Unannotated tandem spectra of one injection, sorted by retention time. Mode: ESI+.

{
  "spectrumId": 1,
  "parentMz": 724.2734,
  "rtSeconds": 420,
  "data": {"685.439": 100, "686.442": 25, "683.235": 16, "607.394": 6, "495.266": 6, "684.241": 5, "439.198": 4}
}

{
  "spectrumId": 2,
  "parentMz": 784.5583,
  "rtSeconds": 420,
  "data": {"122.098": 100, "123.090": 13, "495.264": 10, "393.297": 7, "118.084": 7, "124.089": 7, "439.224": 6, "125.069": 5, "551.332": 5, "686.442": 4, "413.266": 4, "663.446": 3}
}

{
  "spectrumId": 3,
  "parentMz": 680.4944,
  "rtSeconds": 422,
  "data": {"495.265": 100, "607.394": 87, "551.326": 87, "439.205": 66, "552.330": 59, "496.268": 54, "663.461": 42, "608.397": 36, "440.205": 28, "383.144": 25, "609.387": 13, "363.171": 12, "664.452": 11, "497.275": 11, "384.148": 9, "327.082": 9, "441.209": 9, "274.713": 8, "411.380": 8, "166.079": 6, "307.108": 5, "537.405": 5}
}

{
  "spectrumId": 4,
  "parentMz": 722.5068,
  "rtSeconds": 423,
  "data": {"685.437": 100, "495.271": 39, "607.397": 23, "439.206": 19, "551.329": 17, "686.433": 17, "663.455": 15, "552.335": 9, "496.280": 9, "683.213": 6, "667.207": 5, "383.136": 5, "684.222": 5, "608.397": 4, "578.531": 4, "440.194": 4, "554.607": 3, "664.463": 3, "665.464": 3, "401.077": 3, "685.796": 3, "440.072": 3}
}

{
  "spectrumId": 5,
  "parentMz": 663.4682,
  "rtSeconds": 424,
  "data": {"495.264": 100, "551.324": 74, "439.203": 58, "383.139": 32, "496.268": 27, "552.329": 25, "607.391": 22, "440.204": 19, "608.386": 11, "384.142": 8, "327.079": 7, "553.328": 5, "147.119": 4, "307.110": 4, "497.271": 4}
}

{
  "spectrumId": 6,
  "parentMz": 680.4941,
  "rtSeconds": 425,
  "data": {"495.264": 100, "551.325": 89, "607.388": 86, "439.202": 81, "496.266": 41, "608.395": 25, "663.455": 24, "552.343": 23, "383.140": 17, "384.146": 13, "664.470": 12, "570.265": 11, "553.324": 7, "338.344": 6, "429.136": 6, "340.320": 6, "441.198": 6, "497.264": 6, "357.149": 6, "301.128": 5, "327.055": 5, "339.333": 5}
}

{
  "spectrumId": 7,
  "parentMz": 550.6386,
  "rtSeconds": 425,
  "data": {"298.348": 100, "299.350": 39, "188.026": 38, "512.290": 35, "548.334": 26}
}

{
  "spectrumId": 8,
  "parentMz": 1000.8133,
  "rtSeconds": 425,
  "data": {"663.453": 100, "607.390": 68, "495.264": 60, "551.325": 53, "608.393": 28, "664.453": 26, "552.331": 20, "496.272": 17, "439.201": 12, "609.398": 8, "665.449": 6, "610.401": 4, "553.336": 4, "497.265": 3, "440.202": 3}
}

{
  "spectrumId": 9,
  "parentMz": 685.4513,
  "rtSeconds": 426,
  "data": {"553.326": 100, "497.274": 90, "621.219": 80, "632.421": 72, "608.370": 67, "609.387": 66, "495.257": 64, "552.322": 64, "610.384": 62, "649.867": 49}
}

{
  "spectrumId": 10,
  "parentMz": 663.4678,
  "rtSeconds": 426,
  "data": {"495.264": 100, "551.326": 74, "439.201": 71, "383.138": 39, "552.329": 36, "607.389": 31, "496.269": 24, "440.203": 17, "327.077": 13, "608.389": 11, "384.143": 10, "497.271": 7, "553.339": 5, "307.107": 4, "363.178": 3, "328.077": 3, "609.396": 3}
}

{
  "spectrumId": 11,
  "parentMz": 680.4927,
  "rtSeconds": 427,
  "data": {"551.329": 100, "495.263": 83, "607.388": 61, "439.204": 47, "496.270": 33, "663.450": 30, "552.336": 30, "440.195": 19, "383.143": 16, "664.454": 14, "608.394": 13, "553.338": 10, "260.183": 7, "609.392": 7, "587.131": 6, "665.467": 6, "327.069": 6, "340.355": 6, "363.192": 6, "338.331": 6, "497.268": 5, "677.468": 5}
}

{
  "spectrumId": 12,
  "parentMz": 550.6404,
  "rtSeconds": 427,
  "data": {"298.351": 100, "482.231": 35, "507.338": 32, "509.307": 23, "395.378": 21, "548.605": 18, "511.395": 17, "547.339": 17}
}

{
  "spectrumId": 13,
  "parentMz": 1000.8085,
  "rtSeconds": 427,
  "data": {"663.450": 100, "607.390": 86, "495.262": 85, "551.325": 83, "664.453": 45, "608.389": 27, "496.262": 25, "552.324": 21, "439.204": 13, "440.201": 10, "497.264": 9, "665.457": 7, "122.051": 6, "342.258": 5, "609.403": 4, "484.389": 4, "565.253": 4, "726.536": 4, "565.389": 3, "451.523": 3, "553.340": 3, "661.258": 3}
}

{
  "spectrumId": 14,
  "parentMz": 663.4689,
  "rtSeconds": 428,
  "data": {"495.265": 100, "551.329": 65, "439.204": 57, "496.269": 27, "607.392": 25, "383.141": 22, "552.332": 21, "440.206": 10, "608.400": 8, "384.143": 8, "327.076": 7, "609.404": 4}
}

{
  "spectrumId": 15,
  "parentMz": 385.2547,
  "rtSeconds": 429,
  "data": {"273.120": 100, "160.995": 69, "102.010": 14, "274.128": 11, "161.997": 8, "162.992": 8, "104.008": 7, "231.099": 4, "119.975": 4, "275.128": 3, "120.969": 3}
}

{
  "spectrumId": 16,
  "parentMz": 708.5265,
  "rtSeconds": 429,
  "data": {"495.267": 100, "607.395": 50, "551.324": 42, "439.206": 40, "608.403": 27, "496.269": 23, "663.454": 23, "383.139": 15, "665.477": 13, "440.205": 11, "552.324": 10, "664.472": 9, "384.141": 7, "302.190": 6, "462.081": 5, "363.177": 5, "609.372": 5, "307.096": 5, "497.296": 5, "537.388": 5, "662.554": 4, "666.426": 4}
}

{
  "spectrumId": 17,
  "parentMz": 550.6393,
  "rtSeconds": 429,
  "data": {"298.350": 100, "509.297": 50, "271.237": 26, "547.483": 22, "219.209": 21, "296.329": 21, "510.329": 21}
}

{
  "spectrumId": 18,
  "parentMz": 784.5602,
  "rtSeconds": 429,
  "data": {"122.098": 100, "495.263": 12, "124.104": 10, "222.790": 7, "123.098": 7, "224.000": 5, "496.273": 5, "665.468": 4, "664.470": 4, "383.155": 4, "608.380": 3, "663.423": 3, "439.296": 3}
}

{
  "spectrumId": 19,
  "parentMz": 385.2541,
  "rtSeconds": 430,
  "data": {"273.121": 100, "160.994": 67, "102.011": 23, "118.972": 11, "274.126": 10, "275.115": 7, "161.994": 4, "162.988": 4}
}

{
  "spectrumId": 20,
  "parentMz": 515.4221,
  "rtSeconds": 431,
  "data": {"513.410": 100, "515.421": 21, "143.018": 19, "479.520": 9, "310.120": 7, "122.093": 6, "477.707": 5, "475.092": 5, "512.275": 5, "511.072": 4}
}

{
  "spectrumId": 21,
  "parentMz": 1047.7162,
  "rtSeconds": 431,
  "data": {"385.247": 100, "386.247": 23, "387.245": 10, "273.120": 4}
}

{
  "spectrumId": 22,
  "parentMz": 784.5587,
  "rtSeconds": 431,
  "data": {"122.097": 100, "123.098": 12, "124.088": 11, "685.405": 6, "607.393": 5, "663.456": 5, "125.079": 4, "495.268": 4, "608.379": 4, "459.304": 4}
}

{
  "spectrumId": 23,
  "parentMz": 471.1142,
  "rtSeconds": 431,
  "data": {"469.383": 100, "172.117": 12, "116.056": 6, "128.109": 5, "286.036": 4, "370.313": 4, "457.380": 4, "427.302": 4, "452.472": 4, "466.434": 3}
}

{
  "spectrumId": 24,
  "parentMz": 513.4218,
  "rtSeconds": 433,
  "data": {"143.019": 100, "83.079": 56, "511.416": 55, "457.502": 47, "161.041": 40, "286.047": 40, "411.327": 40, "173.109": 39, "172.121": 35, "151.144": 31, "343.324": 31, "426.328": 31}
}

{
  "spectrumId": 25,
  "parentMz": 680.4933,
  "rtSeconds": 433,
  "data": {"495.265": 100, "607.386": 75, "551.327": 66, "439.204": 57, "663.450": 40, "383.147": 32, "608.399": 26, "552.339": 19, "497.268": 19, "496.268": 17, "440.189": 12, "223.838": 12, "260.163": 9, "342.251": 9, "261.171": 8, "307.097": 8, "384.153": 8, "581.369": 8, "640.445": 7, "164.138": 7, "361.208": 7, "150.127": 6}
}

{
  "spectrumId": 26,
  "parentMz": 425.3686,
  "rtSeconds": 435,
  "data": {"423.326": 100, "407.286": 9, "423.745": 5, "137.129": 4, "365.281": 4, "408.294": 4, "395.290": 4, "299.990": 4, "355.141": 3, "307.019": 3, "391.270": 3, "392.280": 3, "423.194": 3}
}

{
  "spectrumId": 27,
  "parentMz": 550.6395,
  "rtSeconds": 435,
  "data": {"298.350": 100, "412.816": 14, "299.361": 12, "390.111": 12, "95.983": 11, "548.622": 11, "547.394": 11, "150.127": 10, "221.139": 9, "509.380": 9, "213.174": 8, "488.439": 7, "133.077": 7, "301.372": 7, "308.305": 7, "548.490": 5}
}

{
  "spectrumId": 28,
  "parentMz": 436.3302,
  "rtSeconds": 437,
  "data": {"380.256": 100, "381.257": 30, "351.214": 23, "421.288": 14, "420.289": 14, "434.217": 9, "402.149": 9, "406.282": 9, "365.242": 8, "364.218": 8, "393.313": 7, "407.273": 7, "190.164": 7, "339.274": 6, "337.204": 6, "427.974": 6, "382.268": 5, "297.137": 5, "324.202": 5, "377.226": 5, "423.306": 5, "426.314": 5}
}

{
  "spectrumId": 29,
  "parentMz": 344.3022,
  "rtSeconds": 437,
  "data": {"329.266": 100, "328.262": 87, "314.253": 25, "245.179": 19, "330.270": 14, "291.745": 12, "331.279": 12, "258.203": 12, "244.158": 10, "123.116": 10, "335.282": 10, "134.101": 9, "189.111": 9, "230.165": 9, "204.142": 8, "246.188": 8, "312.233": 8, "274.216": 8, "231.159": 7, "288.229": 7, "257.803": 6, "315.254": 5}
}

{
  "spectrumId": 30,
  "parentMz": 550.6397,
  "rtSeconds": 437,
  "data": {"298.350": 100, "299.352": 40, "547.342": 21, "395.403": 18, "505.316": 17, "146.063": 16, "444.830": 14, "446.391": 13, "72.088": 10, "267.242": 10, "371.221": 10, "524.435": 10, "548.339": 9}
}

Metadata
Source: Pseudomonas aeruginosa
Mass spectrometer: microTOF LC
Extract: ethyl acetate/methanol
Strain: PA14
Genotype: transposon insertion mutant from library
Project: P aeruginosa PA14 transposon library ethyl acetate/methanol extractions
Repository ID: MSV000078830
